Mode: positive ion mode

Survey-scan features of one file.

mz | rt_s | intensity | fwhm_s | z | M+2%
548.514 | 994 | 3.4e1 | 7 | - | -
718.715 | 994 | 2.4e1 | 4 | - | -
625.646 | 994 | 2.3e1 | 11 | - | -
653.689 | 994 | 1.6e1 | 4 | - | -
527.533 | 994 | 1.6e1 | 3 | - | -
716.712 | 994 | 1.5e1 | 6 | - | -
149.023 | 994 | 1.0e1 | 3 | - | -
592.584 | 995 | 4.8e1 | 4 | - | -
588.556 | 995 | 3.6e1 | 7 | - | -
526.533 | 995 | 2.8e1 | 15 | - | -
103.960 | 995 | 1.5e1 | 5 | - | -
667.709 | 995 | 1.4e1 | 6 | - | -
627.551 | 995 | 1.1e1 | 3 | - | -
478.431 | 995 | 1.0e1 | 5 | - | -
522.502 | 995 | 4.1e1 | 12 | - | -
524.516 | 995 | 3.7e1 | 10 | - | -
229.144 | 995 | 3.6e1 | 5 | - | -
413.273 | 995 | 3.4e1 | 3 | - | -
672.638 | 995 | 2.8e1 | 3 | - | -
605.598 | 995 | 2.6e1 | 5 | - | -
670.637 | 995 | 2.4e1 | 3 | - | -
698.664 | 995 | 2.1e1 | 6 | - | -
575.544 | 995 | 1.9e1 | 8 | - | -
675.646 | 995 | 1.8e1 | 6 | - | -
658.632 | 996 | 3.3e1 | 5 | - | -
581.591 | 996 | 3.0e1 | 6 | - | -
647.634 | 996 | 2.5e1 | 4 | - | -
498.509 | 996 | 1.6e1 | 5 | - | -
730.727 | 996 | 1.5e1 | 2 | - | -
243.119 | 996 | 1.1e1 | 7 | - | -
509.493 | 996 | 1.1e1 | 3 | - | -
608.611 | 996 | 4.8e1 | 5 | - | -
304.978 | 996 | 2.4e1 | 7 | - | -
542.566 | 996 | 2.3e1 | 11 | - | -
689.670 | 996 | 1.8e1 | 12 | - | -
197.974 | 996 | 1.1e1 | 3 | - | -
527.549 | 996 | 1.1e1 | 5 | - | -
124.089 | 996 | 1.1e1 | 4 | - | -
604.585 | 997 | 4.3e1 | 9 | - | -
430.916 | 997 | 3.4e1 | 5 | - | -
549.516 | 997 | 2.6e1 | 17 | - | -
362.934 | 997 | 1.8e1 | 4 | - | -
506.464 | 997 | 1.8e1 | 7 | - | -
707.486 | 997 | 1.4e1 | 3 | - | -
514.538 | 997 | 1.2e1 | 5 | - | -
105.955 | 997 | 1.1e1 | 10 | - | -
712.681 | 997 | 9.3e0 | 4 | - | -
690.698 | 998 | 2.6e1 | 9 | - | -
621.621 | 998 | 2.4e1 | 7 | - | -
617.580 | 998 | 1.8e1 | 4 | - | -
525.523 | 998 | 1.7e1 | 6 | - | -
653.670 | 998 | 1.5e1 | 7 | - | -
521.483 | 998 | 1.5e1 | 3 | - | -
243.127 | 998 | 1.1e1 | 4 | - | -
638.651 | 998 | 3.3e1 | 9 | - | -
539.527 | 998 | 2.5e1 | 5 | - | -
577.541 | 998 | 2.3e1 | 7 | - | -
661.657 | 998 | 2.2e1 | 3 | - | -
656.612 | 998 | 2.0e1 | 4 | - | -
422.350 | 998 | 1.0e1 | 5 | - | -
540.545 | 999 | 3.3e1 | 11 | - | -
399.307 | 999 | 2.7e1 | 8 | - | -
658.622 | 999 | 2.6e1 | 13 | - | -
553.557 | 999 | 2.6e1 | 5 | - | -
609.616 | 999 | 2.4e1 | 10 | - | -
487.362 | 999 | 2.2e1 | 10 | - | -
639.666 | 999 | 1.5e1 | 4 | - | -
523.500 | 999 | 1.5e1 | 5 | - | -
927.253 | 999 | 1.3e1 | 5 | - | -
534.506 | 999 | 2.7e1 | 5 | - | -
704.706 | 999 | 2.0e1 | 8 | - | -
515.357 | 999 | 1.8e1 | 5 | - | -
397.312 | 999 | 1.6e1 | 8 | - | -
170.100 | 999 | 1.6e1 | 10 | - | -
197.977 | 999 | 1.5e1 | 3 | - | -
617.149 | 999 | 1.3e1 | 4 | - | -
259.159 | 999 | 1.3e1 | 4 | - | -
618.593 | 1000 | 4.4e1 | 4 | - | -
158.966 | 1000 | 4.3e1 | 31 | - | -
625.198 | 1000 | 2.4e1 | 6 | - | -
638.237 | 1000 | 2.1e1 | 3 | - | -
186.152 | 1000 | 1.9e1 | 4 | - | -
716.711 | 1000 | 1.5e1 | 4 | - | -
616.587 | 1000 | 3.0e1 | 5 | - | -
626.192 | 1000 | 2.9e1 | 4 | - | -
102.087 | 1000 | 2.3e1 | 3 | - | -
616.137 | 1000 | 2.1e1 | 3 | - | -
112.090 | 1000 | 2.0e1 | 5 | - | -
494.470 | 1000 | 1.7e1 | 6 | - | -
741.702 | 1000 | 1.0e1 | 4 | - | -
556.587 | 1001 | 1.9e1 | 5 | - | -
535.503 | 1001 | 1.7e1 | 6 | - | -
498.502 | 1001 | 1.6e1 | 6 | - | -
629.549 | 1001 | 1.3e1 | 5 | - | -
684.649 | 1001 | 1.3e1 | 3 | - | -
136.023 | 1001 | 1.2e1 | 15 | - | -
722.752 | 1001 | 1.1e1 | 4 | - | -
549.510 | 1001 | 2.7e1 | 10 | - | -
485.350 | 1001 | 2.2e1 | 5 | - | -
508.943 | 1001 | 1.2e1 | 5 | - | -
167.036 | 1002 | 3.0e1 | 4 | - | -
436.346 | 1002 | 2.9e1 | 4 | - | -
595.605 | 1002 | 2.6e1 | 9 | - | -
520.277 | 1002 | 2.1e1 | 2 | - | -
539.538 | 1002 | 1.7e1 | 3 | - | -
482.474 | 1002 | 1.5e1 | 3 | - | -
261.151 | 1002 | 1.3e1 | 3 | - | -
643.585 | 1002 | 1.1e1 | 3 | - | -
660.647 | 1002 | 3.2e1 | 5 | - | -
362.934 | 1002 | 2.3e1 | 4 | - | -
112.085 | 1002 | 1.4e1 | 4 | - | -
551.524 | 1003 | 2.5e1 | 4 | - | -
496.485 | 1003 | 2.4e1 | 7 | - | -
514.530 | 1003 | 1.5e1 | 5 | - | -
622.623 | 1003 | 5.2e1 | 9 | - | -
273.169 | 1003 | 4.1e1 | 6 | - | -
615.143 | 1003 | 3.4e1 | 7 | - | -
613.174 | 1003 | 2.3e1 | 7 | - | -
677.676 | 1003 | 1.7e1 | 6 | - | -
570.607 | 1003 | 1.3e1 | 6 | - | -
371.311 | 1004 | 3.7e1 | 5 | - | -
510.500 | 1004 | 2.7e1 | 9 | - | -
588.558 | 1004 | 2.4e1 | 4 | - | -
401.944 | 1004 | 2.2e1 | 3 | - | -
525.518 | 1004 | 1.8e1 | 7 | - | -
617.140 | 1004 | 1.2e1 | 5 | - | -
304.307 | 1004 | 9.4e0 | 3 | - | -
607.595 | 1004 | 3.3e1 | 5 | - | -
562.543 | 1004 | 3.2e1 | 4 | - | -
229.144 | 1004 | 3.0e1 | 4 | - | -
625.207 | 1004 | 2.7e1 | 3 | - | -
572.502 | 1004 | 2.2e1 | 5 | - | -
670.613 | 1004 | 1.9e1 | 5 | - | -
667.546 | 1004 | 1.2e1 | 4 | - | -
509.490 | 1004 | 1.1e1 | 4 | - | -
624.205 | 1005 | 4.2e1 | 11 | - | -
662.655 | 1005 | 4.2e1 | 13 | - | -
565.554 | 1005 | 3.1e1 | 6 | - | -
664.663 | 1005 | 3.0e1 | 5 | - | -
547.502 | 1005 | 2.5e1 | 5 | - | -
688.657 | 1005 | 2.4e1 | 5 | - | -
537.514 | 1005 | 2.4e1 | 7 | - | -
508.478 | 1005 | 2.0e1 | 4 | - | -
659.644 | 1005 | 1.8e1 | 9 | - | -
639.672 | 1005 | 1.6e1 | 4 | - | -
568.583 | 1005 | 4.8e1 | 15 | - | -
596.609 | 1005 | 4.5e1 | 8 | - | -
550.537 | 1005 | 4.2e1 | 7 | - | -
662.662 | 1005 | 3.9e1 | 4 | - | -
560.515 | 1005 | 3.7e1 | 7 | - | -
621.431 | 1005 | 2.3e1 | 3 | - | -
633.620 | 1005 | 1.9e1 | 7 | - | -
469.920 | 1005 | 1.9e1 | 7 | - | -
665.686 | 1005 | 1.8e1 | 6 | - | -
647.447 | 1005 | 1.1e1 | 3 | - | -
636.647 | 1006 | 4.2e1 | 8 | - | -
304.972 | 1006 | 3.4e1 | 6 | - | -
599.498 | 1006 | 2.3e1 | 4 | - | -
457.318 | 1006 | 2.2e1 | 7 | - | -
680.700 | 1006 | 2.1e1 | 10 | - | -
528.545 | 1006 | 1.9e1 | 5 | - | -
656.621 | 1006 | 1.9e1 | 6 | - | -
575.534 | 1006 | 1.7e1 | 4 | - | -
698.642 | 1006 | 1.6e1 | 5 | - | -
124.086 | 1006 | 1.5e1 | 13 | - | -
646.620 | 1006 | 3.7e1 | 10 | - | -
536.521 | 1006 | 3.4e1 | 7 | - | -
658.632 | 1006 | 2.8e1 | 6 | - | -
688.677 | 1006 | 2.7e1 | 9 | - | -
591.571 | 1006 | 2.1e1 | 5 | - | -
627.561 | 1006 | 2.0e1 | 7 | - | -
301.159 | 1006 | 1.4e1 | 8 | - | -
678.687 | 1007 | 3.8e1 | 11 | 1 | -
602.559 | 1007 | 3.4e1 | 4 | - | -
567.569 | 1007 | 2.8e1 | 18 | - | -
690.688 | 1007 | 2.6e1 | 5 | - | -
551.533 | 1007 | 2.2e1 | 4 | - | -
587.539 | 1007 | 1.8e1 | 5 | - | -
537.921 | 1007 | 1.8e1 | 5 | - | -
102.087 | 1007 | 1.7e1 | 6 | - | -
519.464 | 1007 | 1.3e1 | 5 | - | -
568.586 | 1007 | 3.4e1 | 5 | - | -
609.610 | 1007 | 3.1e1 | 12 | - | -
534.495 | 1007 | 2.6e1 | 7 | - | -
631.609 | 1007 | 1.9e1 | 3 | - | -
625.654 | 1007 | 1.8e1 | 3 | - | -
197.979 | 1007 | 1.6e1 | 6 | - | -
648.637 | 1008 | 4.7e1 | 5 | - | -
554.564 | 1008 | 4.6e1 | 24 | - | -
215.126 | 1008 | 3.7e1 | 24 | - | -
666.700 | 1008 | 3.4e1 | 4 | - | -
600.540 | 1008 | 2.4e1 | 8 | - | -
587.512 | 1008 | 1.6e1 | 3 | - | -
821.549 | 1008 | 1.4e1 | 4 | - | -
616.584 | 1008 | 3.8e1 | 10 | - | -
524.512 | 1008 | 3.5e1 | 13 | - | -
593.584 | 1008 | 3.3e1 | 16 | - | -
644.610 | 1008 | 3.1e1 | 11 | - | -
612.635 | 1008 | 1.7e1 | 5 | - | -
511.509 | 1008 | 1.4e1 | 7 | - | -
673.658 | 1008 | 1.4e1 | 5 | - | -
620.616 | 1009 | 5.2e1 | 6 | - | -
663.663 | 1009 | 2.1e1 | 8 | - | -
558.507 | 1009 | 2.0e1 | 4 | - | -
217.108 | 1009 | 1.9e1 | 7 | - | -
530.848 | 1009 | 1.5e1 | 6 | - | -
629.587 | 1009 | 1.4e1 | 3 | - | -
365.884 | 1009 | 1.3e1 | 6 | - | -
497.496 | 1009 | 1.2e1 | 6 | - | -
514.534 | 1009 | 1.1e1 | 6 | - | -
686.654 | 1009 | 3.0e1 | 15 | - | -
651.660 | 1009 | 1.9e1 | 4 | - | -
480.439 | 1009 | 1.7e1 | 3 | - | -
542.567 | 1009 | 1.7e1 | 7 | - | -
508.488 | 1009 | 1.5e1 | 3 | - | -
618.592 | 1010 | 4.5e1 | 10 | - | -
562.532 | 1010 | 3.8e1 | 8 | - | -
583.612 | 1010 | 2.6e1 | 5 | - | -
520.486 | 1010 | 2.2e1 | 6 | - | -
259.154 | 1010 | 1.8e1 | 4 | - | -
496.475 | 1010 | 1.8e1 | 3 | - | -
359.240 | 1010 | 1.8e1 | 6 | - | -
602.568 | 1010 | 3.7e1 | 10 | - | -
630.598 | 1010 | 3.5e1 | 8 | - | -
534.509 | 1010 | 2.5e1 | 7 | - | -
677.661 | 1010 | 2.4e1 | 4 | - | -
531.382 | 1010 | 1.9e1 | 9 | - | -
572.527 | 1010 | 1.7e1 | 6 | - | -
541.562 | 1010 | 1.5e1 | 7 | - | -
654.596 | 1010 | 1.4e1 | 4 | - | -
506.460 | 1010 | 1.3e1 | 9 | - | -
709.746 | 1010 | 1.1e1 | 5 | - | -
147.935 | 1010 | 1.0e1 | 5 | - | -
229.142 | 1011 | 4.3e1 | 9 | - | -
628.582 | 1011 | 2.8e1 | 12 | - | -
633.606 | 1011 | 2.3e1 | 4 | - | -
653.677 | 1011 | 2.0e1 | 4 | - | -
617.589 | 1011 | 1.9e1 | 5 | - | -
141.960 | 1011 | 1.5e1 | 5 | - | -
444.334 | 1011 | 1.3e1 | 5 | - | -
548.511 | 1011 | 3.7e1 | 10 | - | -
605.584 | 1011 | 3.3e1 | 9 | - | -
574.531 | 1011 | 2.8e1 | 15 | - | -
182.195 | 1011 | 2.6e1 | 6 | - | -
556.582 | 1011 | 2.6e1 | 8 | - | -
577.556 | 1011 | 2.6e1 | 4 | - | -
637.643 | 1011 | 2.6e1 | 3 | - | -
537.516 | 1011 | 2.4e1 | 5 | - | -
661.653 | 1011 | 2.2e1 | 5 | - | -
611.631 | 1011 | 1.9e1 | 6 | - | -
691.474 | 1011 | 1.1e1 | 9 | - | -
419.312 | 1011 | 1.0e1 | 4 | - | -
588.547 | 1012 | 3.5e1 | 12 | - | -
540.546 | 1012 | 3.3e1 | 4 | - | -
469.928 | 1012 | 3.2e1 | 8 | - | -
619.595 | 1012 | 2.4e1 | 5 | - | -
355.279 | 1012 | 2.3e1 | 4 | - | -
304.983 | 1012 | 2.1e1 | 3 | - | -
684.641 | 1012 | 1.9e1 | 6 | - | -
765.482 | 1012 | 1.5e1 | 4 | - | -
492.452 | 1012 | 1.2e1 | 7 | - | -
563.534 | 1012 | 2.3e1 | 9 | - | -
471.341 | 1012 | 2.0e1 | 4 | - | -
631.602 | 1012 | 1.7e1 | 3 | - | -
485.353 | 1012 | 1.6e1 | 6 | - | -
687.650 | 1012 | 1.4e1 | 7 | - | -
709.746 | 1012 | 1.1e1 | 5 | - | -
538.529 | 1013 | 4.3e1 | 8 | 1 | -
672.645 | 1013 | 3.2e1 | 6 | - | -
647.620 | 1013 | 2.2e1 | 5 | - | -
675.664 | 1013 | 2.1e1 | 10 | - | -
102.089 | 1013 | 1.9e1 | 6 | - | -
338.339 | 1013 | 1.5e1 | 4 | - | -
629.570 | 1013 | 1.5e1 | 4 | - | -
536.515 | 1013 | 4.7e1 | 10 | - | -
582.603 | 1013 | 4.2e1 | 4 | - | -
623.639 | 1013 | 2.9e1 | 4 | - | -
665.677 | 1013 | 2.5e1 | 6 | - | -
146.981 | 1013 | 2.2e1 | 4 | - | -
301.153 | 1013 | 1.4e1 | 5 | - | -
691.692 | 1013 | 1.3e1 | 4 | - | -
600.538 | 1014 | 2.5e1 | 3 | - | -
544.493 | 1014 | 1.9e1 | 6 | - | -
663.468 | 1014 | 1.6e1 | 4 | - | -
507.464 | 1014 | 1.5e1 | 6 | - | -
624.650 | 1014 | 4.9e1 | 9 | - | -
666.682 | 1014 | 2.5e1 | 4 | - | -
573.507 | 1014 | 2.0e1 | 5 | - | -
552.185 | 1014 | 1.9e1 | 4 | - | -
639.653 | 1014 | 1.8e1 | 4 | - | -
597.498 | 1014 | 1.4e1 | 6 | - | -
527.534 | 1014 | 1.3e1 | 3 | - | -
533.473 | 1014 | 1.3e1 | 5 | - | -
683.658 | 1014 | 1.2e1 | 5 | - | -
427.288 | 1015 | 4.5e1 | 5 | - | -
526.538 | 1015 | 2.6e1 | 5 | - | -
539.522 | 1015 | 2.4e1 | 3 | - | -
589.547 | 1015 | 2.2e1 | 5 | - | -
670.631 | 1015 | 2.0e1 | 5 | - | -
217.108 | 1015 | 1.9e1 | 6 | - | -
680.699 | 1015 | 1.8e1 | 5 | - | -
698.665 | 1015 | 1.6e1 | 6 | - | -
111.020 | 1015 | 1.5e1 | 9 | - | -
648.647 | 1015 | 4.7e1 | 6 | - | -
568.578 | 1015 | 4.7e1 | 7 | - | -
550.184 | 1015 | 4.7e1 | 4 | - | -
362.930 | 1015 | 3.0e1 | 14 | - | -
583.603 | 1015 | 2.6e1 | 13 | - | -
597.605 | 1015 | 2.4e1 | 10 | - | -
469.922 | 1015 | 2.3e1 | 5 | - | -
555.445 | 1015 | 1.2e1 | 4 | - | -
595.604 | 1016 | 3.7e1 | 11 | - | -
548.520 | 1016 | 3.4e1 | 7 | - | -
688.672 | 1016 | 3.1e1 | 3 | - | -
560.517 | 1016 | 3.0e1 | 3 | - | -
586.528 | 1016 | 2.3e1 | 10 | - | -
359.235 | 1016 | 1.6e1 | 7 | - | -
186.151 | 1016 | 1.5e1 | 9 | - | -
611.195 | 1016 | 1.4e1 | 6 | - | -
124.088 | 1016 | 1.3e1 | 3 | - | -
664.667 | 1016 | 3.4e1 | 4 | - | -
522.502 | 1016 | 2.9e1 | 7 | - | -
569.593 | 1016 | 1.9e1 | 7 | - | -
617.605 | 1016 | 1.8e1 | 7 | - | -
624.631 | 1017 | 4.4e1 | 5 | - | -
574.538 | 1017 | 3.2e1 | 6 | - | -
537.507 | 1017 | 2.6e1 | 5 | - | -
182.190 | 1017 | 2.4e1 | 4 | - | -
564.197 | 1017 | 1.9e1 | 6 | - | -
698.644 | 1017 | 1.9e1 | 5 | - | -
497.493 | 1017 | 1.3e1 | 5 | - | -
157.089 | 1017 | 1.3e1 | 5 | - | -
516.447 | 1017 | 1.2e1 | 4 | - | -
562.539 | 1017 | 3.8e1 | 8 | - | -
630.599 | 1017 | 3.4e1 | 10 | - | -
637.637 | 1017 | 3.1e1 | 6 | - | -
304.977 | 1017 | 3.0e1 | 9 | - | -
565.557 | 1017 | 2.6e1 | 11 | - | -
567.571 | 1017 | 2.3e1 | 10 | - | -
457.307 | 1017 | 2.1e1 | 5 | - | -
515.352 | 1017 | 1.9e1 | 4 | - | -
523.502 | 1017 | 1.6e1 | 5 | - | -
545.464 | 1017 | 1.3e1 | 4 | - | -
326.884 | 1017 | 1.3e1 | 6 | - | -
676.668 | 1018 | 4.2e1 | 13 | - | -
660.637 | 1018 | 3.7e1 | 8 | 1 | -
551.531 | 1018 | 2.7e1 | 3 | - | -
663.666 | 1018 | 2.3e1 | 4 | - | -
639.653 | 1018 | 2.3e1 | 4 | - | -
498.489 | 1018 | 1.9e1 | 5 | - | -
520.488 | 1018 | 1.8e1 | 4 | - | -
509.483 | 1018 | 1.6e1 | 4 | - | -
397.290 | 1018 | 1.5e1 | 6 | - | -
518.462 | 1018 | 1.5e1 | 2 | - | -
582.597 | 1018 | 4.8e1 | 26 | - | -
591.556 | 1018 | 2.8e1 | 5 | - | -
609.622 | 1018 | 2.7e1 | 10 | - | -
603.570 | 1018 | 2.5e1 | 6 | - | -
112.088 | 1018 | 1.9e1 | 20 | - | -
614.573 | 1018 | 1.9e1 | 3 | - | -
568.585 | 1019 | 4.1e1 | 6 | - | -
443.328 | 1019 | 3.0e1 | 6 | - | -
584.611 | 1019 | 2.1e1 | 8 | - | -
498.905 | 1019 | 2.1e1 | 4 | - | -
506.476 | 1019 | 1.9e1 | 10 | - | -
653.685 | 1019 | 1.5e1 | 5 | - | -
657.609 | 1019 | 1.5e1 | 3 | - | -
658.637 | 1019 | 3.5e1 | 9 | - | -
610.637 | 1019 | 3.5e1 | 6 | - | -
577.554 | 1019 | 2.9e1 | 5 | - | -
512.509 | 1019 | 2.9e1 | 5 | - | -
600.541 | 1019 | 2.6e1 | 6 | - | -
691.703 | 1019 | 1.4e1 | 4 | - | -
508.934 | 1019 | 1.4e1 | 12 | - | -
147.933 | 1019 | 1.0e1 | 5 | - | -
564.549 | 1020 | 4.7e1 | 9 | - | -
707.499 | 1020 | 1.3e1 | 4 | - | -
660.647 | 1020 | 4.5e1 | 10 | - | -
229.146 | 1020 | 3.5e1 | 8 | - | -
526.532 | 1020 | 3.1e1 | 5 | - | -
553.554 | 1020 | 2.7e1 | 15 | - | -
611.627 | 1020 | 2.5e1 | 9 | - | -
504.442 | 1020 | 2.0e1 | 5 | - | -
485.347 | 1020 | 1.4e1 | 3 | - | -
556.575 | 1021 | 1.9e1 | 3 | - | -
359.246 | 1021 | 1.5e1 | 3 | - | -
215.124 | 1021 | 2.9e1 | 7 | - | -
537.509 | 1021 | 2.4e1 | 3 | - | -
718.707 | 1021 | 1.6e1 | 4 | - | -
594.400 | 1021 | 1.4e1 | 7 | - | -
588.538 | 1022 | 4.2e1 | 9 | - | -
625.653 | 1022 | 2.4e1 | 5 | - | -
679.684 | 1022 | 2.3e1 | 3 | - | -
617.587 | 1022 | 1.9e1 | 6 | - | -
527.539 | 1022 | 1.9e1 | 13 | - | -
730.697 | 1022 | 1.7e1 | 5 | - | -
716.709 | 1022 | 1.7e1 | 4 | - | -
273.170 | 1022 | 4.3e1 | 6 | - | -
487.363 | 1022 | 3.6e1 | 9 | - | -
593.580 | 1022 | 2.8e1 | 4 | - | -
